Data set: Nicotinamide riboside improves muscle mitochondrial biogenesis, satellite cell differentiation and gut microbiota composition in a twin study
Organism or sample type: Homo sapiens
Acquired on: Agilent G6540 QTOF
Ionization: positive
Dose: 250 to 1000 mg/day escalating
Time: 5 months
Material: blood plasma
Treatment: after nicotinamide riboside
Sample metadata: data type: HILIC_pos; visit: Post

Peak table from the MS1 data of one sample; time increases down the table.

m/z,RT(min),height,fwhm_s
688.516,1.77,4.0e2,15
454.366,1.77,3.8e2,4
422.349,1.77,3.8e2,7
129.102,1.78,1.2e3,6
562.347,1.78,5.7e2,5
276.196,1.79,1.1e3,34
171.150,1.79,6.1e2,17
703.567,1.79,3.7e2,6
482.323,1.80,2.2e3,5
512.416,1.80,2.1e3,154
381.340,1.80,7.1e2,12
460.282,1.80,6.5e2,5
783.571,1.80,4.9e2,21
266.113,1.81,1.3e3,4
409.370,1.81,9.1e2,21
501.279,1.81,7.3e2,7
289.293,1.81,7.3e2,16
196.145,1.81,5.1e2,8
522.259,1.81,4.9e2,4
223.218,1.81,4.7e2,5
162.127,1.81,4.3e2,4
251.155,1.81,4.3e2,15
472.371,1.81,4.1e2,7
184.143,1.81,4.0e2,7
302.197,1.82,1.9e3,3
226.159,1.82,1.6e3,18
537.535,1.82,1.2e3,67
319.284,1.82,6.3e2,11
145.985,1.83,8.7e2,5
230.138,1.83,6.0e2,5
385.347,1.83,5.0e2,28
155.118,1.83,4.9e2,9
325.201,1.83,4.8e2,22
601.470,1.83,4.5e2,7
236.940,1.83,4.4e2,4
226.082,1.84,1.9e3,4
299.139,1.84,1.0e3,9
358.092,1.84,5.1e2,14
279.171,1.85,8.7e2,5
199.128,1.85,5.9e2,5
339.345,1.86,1.5e3,94
242.220,1.86,7.4e2,13
672.525,1.86,5.3e2,14
384.348,1.87,1.3e3,38
282.279,1.87,7.1e2,15
359.124,1.87,6.5e2,32
180.089,1.87,5.6e2,4
538.539,1.87,5.3e2,10
546.361,1.87,5.0e2,4
133.076,1.87,3.7e2,5
500.276,1.88,1.9e3,8
260.071,1.88,9.5e2,3
195.148,1.88,5.9e2,11
227.155,1.88,4.7e2,3
394.319,1.88,4.2e2,5
538.351,1.89,1.4e3,4
109.076,1.89,6.2e2,5
365.344,1.89,4.8e2,28
337.273,1.89,4.0e2,4
199.083,1.90,1.6e3,4
287.172,1.90,1.4e3,4
139.050,1.90,8.1e2,7
316.320,1.90,6.1e2,10
213.196,1.90,5.4e2,9
347.314,1.90,5.0e2,6
174.126,1.90,4.9e2,34
515.111,1.90,4.0e2,4
168.122,1.91,5.9e2,13
100.050,1.91,5.5e2,4
358.095,1.91,5.4e2,13
247.145,1.92,6.2e2,9
485.357,1.92,5.4e2,4
272.235,1.92,5.4e2,13
136.049,1.92,4.4e2,4
214.182,1.92,4.0e2,13
150.126,1.92,3.8e2,22
658.358,1.93,1.7e3,4
680.340,1.93,1.6e3,4
299.139,1.93,1.6e3,7
476.275,1.93,1.4e3,4
626.301,1.93,1.4e3,4
336.314,1.93,9.1e2,6
391.342,1.93,6.4e2,21
143.154,1.93,5.2e2,6
153.102,1.94,4.6e2,14
679.519,1.94,4.3e2,6
234.097,1.94,3.9e2,4
175.079,1.95,1.8e3,3
378.322,1.95,4.8e2,9
708.496,1.95,4.6e2,53
545.342,1.95,4.5e2,10
283.175,1.95,3.9e2,11
680.514,1.95,3.9e2,8
664.457,1.96,1.2e3,67
229.198,1.96,7.0e2,5
111.055,1.96,5.1e2,6
508.338,1.96,4.9e2,7
364.309,1.96,4.4e2,12
675.677,1.96,4.2e2,20
564.248,1.97,1.9e3,4
313.157,1.97,7.3e2,3
544.337,1.97,6.7e2,9
625.207,1.97,5.9e2,3
112.039,1.97,5.9e2,7
301.121,1.97,5.5e2,4
530.321,1.97,4.7e2,4
210.161,1.97,4.6e2,20
145.076,1.97,4.3e2,4
256.176,1.97,3.7e2,26
1073.559,1.98,1.4e3,4
570.256,1.98,1.3e3,3
409.375,1.98,8.6e2,5
1095.543,1.98,5.9e2,3
615.180,1.98,5.3e2,4
663.454,1.99,2.2e3,105
688.519,1.99,5.4e2,37
710.206,1.99,4.8e2,15
156.113,1.99,4.4e2,37
208.170,1.99,4.4e2,5
260.159,1.99,3.9e2,14
238.189,1.99,3.8e2,7
1027.579,2.00,2.3e3,4
548.333,2.00,2.1e3,3
1049.560,2.00,9.0e2,4
391.284,2.00,8.2e2,8
162.127,2.00,6.3e2,10
381.342,2.00,5.3e2,10
386.125,2.00,4.6e2,15
334.141,2.00,4.3e2,10
372.273,2.00,4.3e2,15
1003.578,2.01,1.7e3,4
550.287,2.01,1.1e3,7
546.255,2.01,1.0e3,6
570.315,2.01,6.3e2,3
199.127,2.01,5.7e2,6
364.143,2.01,5.2e2,20
334.307,2.01,3.7e2,10
924.012,2.01,3.7e2,12
601.266,2.02,1.4e3,6
540.249,2.02,1.2e3,5
287.171,2.02,8.7e2,6
1025.564,2.02,7.4e2,4
280.238,2.02,5.0e2,4
453.342,2.02,4.6e2,5
127.086,2.02,4.0e2,15
534.317,2.04,2.3e3,7
983.605,2.04,8.1e2,5
288.179,2.04,6.2e2,4
538.537,2.04,5.7e2,24
506.321,2.04,5.5e2,5
601.216,2.04,3.9e2,5
396.360,2.04,3.7e2,3
128.071,2.06,1.8e3,4
282.278,2.06,7.1e2,7
1007.603,2.06,4.1e2,2
170.129,2.06,4.0e2,15
180.102,2.07,7.2e2,5
961.629,2.07,6.5e2,4
536.332,2.07,6.0e2,11
601.473,2.07,3.9e2,3
1001.563,2.08,5.4e2,5
312.156,2.08,4.9e2,17
288.227,2.08,4.3e2,24
959.610,2.09,1.2e3,4
981.591,2.09,1.1e3,4
112.051,2.09,8.6e2,5
518.265,2.09,7.8e2,4
181.133,2.09,6.8e2,9
195.185,2.09,5.9e2,18
538.234,2.09,5.2e2,7
551.210,2.10,1.7e3,3
248.092,2.10,1.3e3,4
979.578,2.10,6.9e2,6
579.228,2.10,5.2e2,4
131.162,2.10,5.1e2,8
147.077,2.10,4.5e2,6
304.212,2.10,3.9e2,9
569.196,2.10,3.9e2,4
377.327,2.11,1.0e3,16
381.343,2.11,7.1e2,5
90.935,2.11,6.7e2,9
237.234,2.11,6.6e2,16
541.444,2.11,4.7e2,6
339.288,2.11,4.4e2,4
224.130,2.11,4.2e2,12
136.075,2.11,3.8e2,3
409.372,2.12,8.0e2,10
398.375,2.12,5.5e2,8
111.090,2.12,4.7e2,3
247.107,2.12,4.3e2,5
483.408,2.13,1.5e3,103
126.066,2.13,1.3e3,4
197.127,2.13,4.9e2,14
136.050,2.13,4.7e2,8
440.384,2.13,4.7e2,4
123.055,2.13,3.8e2,4
227.174,2.14,1.4e3,40
282.281,2.14,7.5e2,16
746.563,2.14,5.2e2,11
141.101,2.14,4.7e2,12
283.170,2.14,4.6e2,5
146.118,2.15,1.8e3,4
274.165,2.15,9.8e2,4
468.309,2.15,9.2e2,5
229.200,2.15,5.0e2,8
172.132,2.15,4.6e2,9
199.180,2.15,4.1e2,8
280.236,2.15,3.9e2,4
298.115,2.16,2.0e3,4
977.561,2.16,1.2e3,3
226.180,2.16,9.0e2,13
166.072,2.16,5.3e2,5
172.096,2.16,4.1e2,8
955.577,2.17,1.9e3,4
515.318,2.17,1.4e3,5
516.248,2.17,1.1e3,7
309.298,2.17,5.9e2,24
697.340,2.18,1.4e3,5
333.145,2.18,1.1e3,4
557.446,2.18,6.7e2,12
381.339,2.18,5.4e2,9
277.200,2.18,4.5e2,5
59.060,2.18,4.2e2,10
144.102,2.19,1.7e3,4
931.580,2.19,1.0e3,4
357.688,2.19,9.6e2,4
213.196,2.20,6.8e2,7
498.401,2.20,5.3e2,9
584.258,2.20,5.2e2,4
953.554,2.20,5.1e2,4
391.287,2.20,5.1e2,9
245.187,2.21,1.8e3,4
907.577,2.21,7.9e2,3
929.560,2.21,7.1e2,3
142.097,2.21,6.4e2,6
272.236,2.21,5.8e2,9
222.114,2.21,4.0e2,4
498.258,2.22,1.8e3,4
332.209,2.22,1.2e3,4
199.133,2.22,6.6e2,15
229.197,2.22,6.4e2,7
312.161,2.22,5.8e2,6
184.060,2.22,5.0e2,4
198.159,2.22,3.9e2,12
396.331,2.22,3.7e2,5
492.248,2.23,8.9e2,6
363.311,2.23,7.2e2,21
318.180,2.23,6.5e2,5
230.139,2.23,6.4e2,3
224.129,2.23,4.0e2,7
282.279,2.24,7.4e2,13
466.368,2.24,4.3e2,4
158.066,2.24,4.0e2,7
136.052,2.25,6.3e2,5
234.098,2.25,5.5e2,18
283.174,2.25,4.4e2,3
584.265,2.25,3.9e2,13
271.093,2.26,1.9e3,4
452.277,2.26,1.2e3,5
474.261,2.26,4.8e2,4
385.351,2.27,4.7e2,23
213.144,2.27,3.8e2,5
658.359,2.28,2.2e3,4
347.316,2.28,5.6e2,19
422.348,2.28,4.7e2,27
299.139,2.29,2.0e3,5
300.144,2.29,8.8e2,5
675.673,2.29,4.8e2,6
702.320,2.29,4.4e2,3
111.091,2.29,4.1e2,7
151.096,2.30,2.3e3,107
316.320,2.30,7.3e2,10
237.232,2.30,5.4e2,4
111.055,2.30,4.2e2,9
296.149,2.31,2.3e3,5
239.149,2.32,9.3e2,11
199.129,2.32,6.3e2,9
279.160,2.32,3.8e2,11
466.298,2.33,1.7e3,4
378.324,2.33,6.8e2,22
139.052,2.33,6.3e2,7
310.164,2.33,4.8e2,6
488.279,2.33,4.7e2,4
157.169,2.33,4.7e2,13
116.082,2.34,5.3e2,4
484.305,2.34,4.6e2,3
494.808,2.35,3.8e2,8
229.196,2.37,7.4e2,3
334.138,2.37,4.2e2,18
407.336,2.37,3.8e2,6
322.288,2.38,5.7e2,4
538.538,2.38,5.5e2,38
172.098,2.38,5.4e2,15
162.127,2.38,5.4e2,11
265.116,2.38,5.1e2,6
410.345,2.38,4.4e2,12
288.290,2.39,1.8e3,109
601.473,2.39,5.6e2,8
521.340,2.39,5.4e2,6
195.147,2.39,5.4e2,5
672.527,2.39,5.1e2,23
585.268,2.39,3.9e2,21
312.326,2.40,1.2e3,13
239.149,2.40,8.3e2,10
682.356,2.40,6.6e2,5
155.081,2.41,9.2e2,5
660.376,2.41,7.9e2,5
659.512,2.41,4.2e2,6
333.299,2.42,9.5e2,4
312.160,2.42,5.4e2,12
236.937,2.42,4.8e2,4
213.141,2.42,4.5e2,6
352.322,2.42,4.0e2,9
234.222,2.43,8.2e2,10
158.964,2.43,6.9e2,7
148.112,2.43,5.7e2,5
251.185,2.43,5.4e2,23
494.812,2.43,5.0e2,10
156.113,2.43,4.7e2,7
280.238,2.43,4.2e2,15
484.399,2.44,4.3e2,6
212.174,2.44,3.7e2,6
523.288,2.45,7.5e2,5
171.149,2.45,5.2e2,13
388.257,2.45,5.2e2,6
708.498,2.46,5.0e2,29
224.130,2.46,4.0e2,4
337.141,2.47,8.7e2,6
378.322,2.47,6.4e2,6
139.050,2.47,5.7e2,29
322.286,2.48,7.5e2,10
266.223,2.48,7.2e2,26
326.145,2.48,6.3e2,5
319.286,2.48,4.5e2,5
406.331,2.48,3.9e2,9
226.178,2.49,7.0e2,6
243.207,2.49,6.4e2,6
199.130,2.49,6.2e2,14
105.954,2.50,1.5e3,18
158.117,2.50,7.8e2,7
242.222,2.50,7.1e2,5
391.284,2.51,6.7e2,43
398.375,2.51,4.0e2,12
157.132,2.52,6.8e2,5
363.310,2.53,6.8e2,29
659.510,2.53,3.9e2,7
679.511,2.54,5.7e2,60
372.276,2.54,4.6e2,45
484.411,2.54,4.1e2,11
155.079,2.54,3.9e2,6
260.150,2.55,1.6e3,4
171.148,2.55,4.8e2,12
330.098,2.55,3.8e2,4
707.491,2.56,7.4e2,18
309.300,2.56,5.2e2,5
234.096,2.56,4.5e2,15
64.016,2.57,1.7e3,49
251.153,2.57,4.5e2,3
344.227,2.57,3.9e2,7
337.144,2.58,1.3e3,7
279.170,2.58,9.6e2,2
359.124,2.58,6.8e2,22
222.114,2.58,5.1e2,2
145.075,2.58,4.0e2,6
190.051,2.59,1.2e3,4
758.572,2.59,8.3e2,3
382.379,2.59,7.1e2,40
272.234,2.59,7.0e2,10
685.432,2.59,5.2e2,6
386.124,2.59,5.1e2,4
528.431,2.59,4.9e2,7
288.090,2.59,4.3e2,5
259.013,2.60,1.0e3,7
122.081,2.60,1.0e3,9
129.102,2.60,9.7e2,9
242.223,2.60,5.6e2,5
157.170,2.60,3.9e2,16
746.558,2.60,3.8e2,7
428.383,2.62,8.1e2,31
289.293,2.62,6.4e2,13
497.142,2.62,5.7e2,5
312.156,2.62,5.0e2,18
123.056,2.62,4.0e2,5
147.982,2.62,4.0e2,9
453.403,2.63,7.8e2,4
172.134,2.63,4.9e2,12
229.196,2.63,4.7e2,17
174.999,2.63,4.6e2,6
170.127,2.63,4.5e2,7
265.115,2.63,4.4e2,7
336.314,2.64,1.3e3,12
760.580,2.64,5.9e2,12
408.330,2.64,4.5e2,9
274.017,2.64,4.4e2,7
347.313,2.64,3.8e2,11
231.083,2.65,1.0e3,5
541.451,2.65,5.9e2,34
146.117,2.66,2.2e3,4
197.129,2.66,4.4e2,12
127.087,2.67,4.6e2,13
